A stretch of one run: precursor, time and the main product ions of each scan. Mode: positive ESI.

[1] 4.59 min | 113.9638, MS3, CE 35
# ++++ [over 70%]
72.937
# ++ [10 to 30%]
70.312; 82.395

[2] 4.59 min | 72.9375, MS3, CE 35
# ++++ [over 70%]
72.937
# +++ [30 to 70%]
50.537

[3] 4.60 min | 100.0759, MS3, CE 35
# ++++ [over 70%]
100.076
# +++ [30 to 70%]
56.050
# ++ [10 to 30%]
55.055
# + [up to 10%]
61.924; 63.420; 63.508; 68.715; 96.756

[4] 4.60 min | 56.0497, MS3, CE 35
# ++++ [over 70%]
56.050
# +++ [30 to 70%]
55.050

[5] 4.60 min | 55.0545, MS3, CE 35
# ++++ [over 70%]
50.546; 51.233; 53.230

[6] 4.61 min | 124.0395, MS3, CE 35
# ++++ [over 70%]
124.040
# +++ [30 to 70%]
80.050
# ++ [10 to 30%]
78.034
# + [up to 10%]
54.884; 86.272; 89.360; 96.045

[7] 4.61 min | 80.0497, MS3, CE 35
# ++++ [over 70%]
80.050
# ++ [10 to 30%]
53.039
# + [up to 10%]
68.500; 68.566; 77.148

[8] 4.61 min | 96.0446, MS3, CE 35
# ++++ [over 70%]
96.044
# ++ [10 to 30%]
68.050; 78.034
# + [up to 10%]
93.025

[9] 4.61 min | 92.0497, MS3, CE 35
# ++++ [over 70%]
65.039
# +++ [30 to 70%]
69.076; 85.584

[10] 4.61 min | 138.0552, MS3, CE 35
# ++++ [over 70%]
67.054
# +++ [30 to 70%]
65.039; 96.653; 104.101; 135.055

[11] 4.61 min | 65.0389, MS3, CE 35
# ++++ [over 70%]
50.531; 52.764; 53.459; 53.963; 55.271; 58.274; 61.650; 63.022

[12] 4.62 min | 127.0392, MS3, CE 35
# ++++ [over 70%]
127.039
# ++ [10 to 30%]
53.039; 109.029
# + [up to 10%]
55.018

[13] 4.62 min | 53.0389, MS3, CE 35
# ++++ [over 70%]
51.023; 53.039

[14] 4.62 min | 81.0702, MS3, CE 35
# ++++ [over 70%]
53.039
# +++ [30 to 70%]
79.054; 81.070

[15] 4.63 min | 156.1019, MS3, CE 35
# ++++ [over 70%]
148.179
# +++ [30 to 70%]
53.409; 55.998; 59.149; 62.600; 66.408; 68.731; 87.704; 88.530; 108.454; 112.329; 120.655; 122.102; 122.861; 127.897; 146.274; 150.875; 151.811

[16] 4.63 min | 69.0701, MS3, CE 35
# ++++ [over 70%]
65.460

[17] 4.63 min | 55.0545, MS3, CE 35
# ++++ [over 70%]
50.586; 51.289; 51.367; 51.425; 52.562

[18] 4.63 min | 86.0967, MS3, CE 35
# ++++ [over 70%]
66.451; 77.915

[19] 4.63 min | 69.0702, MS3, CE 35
# ++++ [over 70%]
51.993; 56.944

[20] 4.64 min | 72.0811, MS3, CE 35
# ++++ [over 70%]
72.081
# ++ [10 to 30%]
55.055; 56.050; 57.057; 70.066
# + [up to 10%]
54.962; 61.743

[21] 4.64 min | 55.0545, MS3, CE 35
# ++++ [over 70%]
50.404; 51.965; 53.358; 55.055

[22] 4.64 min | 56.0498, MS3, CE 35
# ++++ [over 70%]
51.761; 52.410; 53.753; 56.050

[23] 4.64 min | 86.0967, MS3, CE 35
# ++++ [over 70%]
57.058
# +++ [30 to 70%]
56.050; 69.070
# ++ [10 to 30%]
55.707; 79.929; 86.097

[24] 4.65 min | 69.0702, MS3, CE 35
# ++++ [over 70%]
53.434; 53.631; 55.918; 55.979; 56.280; 56.477; 59.180; 60.574; 62.186; 62.428; 65.542; 66.133; 66.568

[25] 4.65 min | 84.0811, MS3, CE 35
# ++++ [over 70%]
84.081
# +++ [30 to 70%]
53.211; 56.050; 74.633; 82.237

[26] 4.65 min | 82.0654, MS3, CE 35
# ++++ [over 70%]
55.054; 67.042; 82.065

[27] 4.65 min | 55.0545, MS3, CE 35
# ++++ [over 70%]
50.754; 51.723; 55.056

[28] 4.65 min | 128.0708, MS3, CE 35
# ++++ [over 70%]
110.925

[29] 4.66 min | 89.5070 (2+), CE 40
# ++++ [over 70%]
72.937; 113.964
# ++ [10 to 30%]
55.935; 72.045; 72.081; 77.999; 87.004; 99.948
# + [up to 10%]
57.490; 62.031; 95.316; 109.569; 119.781; 129.511; 131.974; 178.275

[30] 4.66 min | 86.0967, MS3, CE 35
# ++++ [over 70%]
62.621; 79.593

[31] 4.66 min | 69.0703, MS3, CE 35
# ++++ [over 70%]
52.455; 52.841; 53.499; 53.762; 55.068; 56.934; 58.517; 58.688; 62.110; 62.577; 63.931; 64.873; 66.717; 67.278

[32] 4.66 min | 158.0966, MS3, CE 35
# ++++ [over 70%]
143.073; 158.096
# ++ [10 to 30%]
130.065
# + [up to 10%]
91.055; 115.054; 117.057; 131.086; 156.081

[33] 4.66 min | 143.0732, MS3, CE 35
# ++++ [over 70%]
143.073
# ++ [10 to 30%]
115.055; 116.062; 117.057
# + [up to 10%]
77.188; 83.535; 90.046; 128.049

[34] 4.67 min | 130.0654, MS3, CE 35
# ++++ [over 70%]
130.065
# ++ [10 to 30%]
103.054
# + [up to 10%]
53.102; 77.039; 95.049

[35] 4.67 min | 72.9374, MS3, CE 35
# ++++ [over 70%]
72.937
# +++ [30 to 70%]
55.935

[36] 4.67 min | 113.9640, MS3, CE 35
# ++++ [over 70%]
72.937
# ++ [10 to 30%]
56.136; 71.021

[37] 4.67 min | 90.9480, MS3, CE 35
# ++++ [over 70%]
72.938
# ++ [10 to 30%]
57.400

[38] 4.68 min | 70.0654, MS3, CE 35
# ++++ [over 70%]
70.065
# + [up to 10%]
57.503; 61.304

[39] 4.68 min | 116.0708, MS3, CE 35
# ++++ [over 70%]
52.377; 61.150; 62.939; 63.300; 64.961; 65.196; 67.057; 70.286; 73.304; 74.494; 77.608; 79.473; 80.061; 84.325; 86.498; 91.809; 95.478; 107.488

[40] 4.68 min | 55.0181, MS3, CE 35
# ++++ [over 70%]
50.183; 50.697; 51.589; 52.525; 53.270

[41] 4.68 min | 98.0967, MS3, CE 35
# ++++ [over 70%]
98.097
# +++ [30 to 70%]
70.066

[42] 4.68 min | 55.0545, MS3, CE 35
# ++++ [over 70%]
51.158; 53.185

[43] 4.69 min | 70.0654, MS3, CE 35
# ++++ [over 70%]
55.160; 56.511

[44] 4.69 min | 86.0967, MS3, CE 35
# ++++ [over 70%]
86.097
# ++ [10 to 30%]
69.071; 78.248

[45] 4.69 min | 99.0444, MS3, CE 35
# ++++ [over 70%]
86.008

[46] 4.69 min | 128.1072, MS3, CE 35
# ++++ [over 70%]
61.224; 85.948

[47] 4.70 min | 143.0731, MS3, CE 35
# ++++ [over 70%]
143.073
# ++ [10 to 30%]
115.054; 116.063; 117.057
# + [up to 10%]
89.364; 90.046; 93.232; 100.114

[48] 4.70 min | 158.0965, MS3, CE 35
# ++++ [over 70%]
158.097
# +++ [30 to 70%]
143.073
# ++ [10 to 30%]
142.358

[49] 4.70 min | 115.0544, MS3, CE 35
# ++++ [over 70%]
115.054
# + [up to 10%]
68.623; 89.039; 103.002

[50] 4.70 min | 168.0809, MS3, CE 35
# ++++ [over 70%]
168.081
# + [up to 10%]
96.205; 101.605; 148.175

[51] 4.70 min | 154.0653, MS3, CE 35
# ++++ [over 70%]
154.065
# ++ [10 to 30%]
128.051; 148.173
# + [up to 10%]
92.388; 146.059

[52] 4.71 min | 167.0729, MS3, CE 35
# ++++ [over 70%]
167.073
# + [up to 10%]
52.009; 148.181

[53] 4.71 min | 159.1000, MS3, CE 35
# ++++ [over 70%]
144.076; 159.100
# ++ [10 to 30%]
83.556; 117.010; 131.068; 143.073; 148.179
# + [up to 10%]
106.927

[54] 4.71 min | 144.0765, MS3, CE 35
# ++++ [over 70%]
144.076
# ++ [10 to 30%]
56.011

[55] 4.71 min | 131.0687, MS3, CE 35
# ++++ [over 70%]
131.069
# ++ [10 to 30%]
70.060; 104.058; 112.513; 129.494

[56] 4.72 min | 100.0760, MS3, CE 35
# ++++ [over 70%]
100.076
# +++ [30 to 70%]
56.050
# + [up to 10%]
55.140; 58.029; 64.409

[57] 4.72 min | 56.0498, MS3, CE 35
# ++++ [over 70%]
56.050
# +++ [30 to 70%]
53.088
# ++ [10 to 30%]
51.234; 51.594; 53.980; 54.189

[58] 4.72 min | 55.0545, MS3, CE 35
# ++++ [over 70%]
50.394; 51.576; 51.758; 51.765; 51.863; 52.259; 52.565

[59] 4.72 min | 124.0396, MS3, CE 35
# ++++ [over 70%]
124.040
# +++ [30 to 70%]
80.050
# ++ [10 to 30%]
78.034; 96.044
# + [up to 10%]
59.835; 68.050; 69.378; 103.193; 116.202

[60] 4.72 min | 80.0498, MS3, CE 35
# ++++ [over 70%]
80.050
# ++ [10 to 30%]
53.039

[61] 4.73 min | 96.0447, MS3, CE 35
# ++++ [over 70%]
96.045
# ++ [10 to 30%]
68.050; 78.034
# + [up to 10%]
63.823; 68.485

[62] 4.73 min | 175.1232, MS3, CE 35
# ++++ [over 70%]
106.065; 119.060
# +++ [30 to 70%]
92.050; 133.076
# ++ [10 to 30%]
65.039; 69.070; 84.422; 107.061; 138.266; 148.186

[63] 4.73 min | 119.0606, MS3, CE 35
# ++++ [over 70%]
65.039
# +++ [30 to 70%]
78.034; 92.050
# ++ [10 to 30%]
51.023; 119.061

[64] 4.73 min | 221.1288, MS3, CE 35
# ++++ [over 70%]
107.061; 119.060; 148.162; 148.186; 175.124; 178.279
# +++ [30 to 70%]
79.590; 81.149; 93.106; 191.184

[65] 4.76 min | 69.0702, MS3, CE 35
# ++++ [over 70%]
54.006; 60.084; 61.555; 61.835; 62.567; 62.739; 65.887

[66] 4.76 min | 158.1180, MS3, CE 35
# ++++ [over 70%]
53.789; 55.468; 97.474; 148.167
# +++ [30 to 70%]
59.284

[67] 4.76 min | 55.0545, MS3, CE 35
# ++++ [over 70%]
50.943; 52.609

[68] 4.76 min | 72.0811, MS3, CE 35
# ++++ [over 70%]
72.081
# ++ [10 to 30%]
55.055; 56.050; 57.058; 70.066
# + [up to 10%]
64.345; 65.111

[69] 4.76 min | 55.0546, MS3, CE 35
# ++++ [over 70%]
51.807

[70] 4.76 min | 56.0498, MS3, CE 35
# ++++ [over 70%]
50.976; 51.196; 51.715; 52.528; 54.043
# +++ [30 to 70%]
51.396

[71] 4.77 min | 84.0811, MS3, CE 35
# ++++ [over 70%]
84.081
# +++ [30 to 70%]
56.050
# + [up to 10%]
50.861; 55.055; 67.055; 82.066

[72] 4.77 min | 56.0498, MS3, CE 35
# ++++ [over 70%]
51.497; 52.315

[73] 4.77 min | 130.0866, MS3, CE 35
# ++++ [over 70%]
79.574

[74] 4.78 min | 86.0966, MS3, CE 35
# ++++ [over 70%]
86.096
# +++ [30 to 70%]
66.052

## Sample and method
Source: Homo sapiens
MS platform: Thermo Fusion Tribrid Orbitrap
Extract: 80% methanol with 0.1% formic acid
Material: feces
Sample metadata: chromatography: Reversed phase; BEH C18 column (2.1 × 100 mm, 1.7 µm particle size; ); treatment: defined diet
Project: Global profiling for human feces
Accession: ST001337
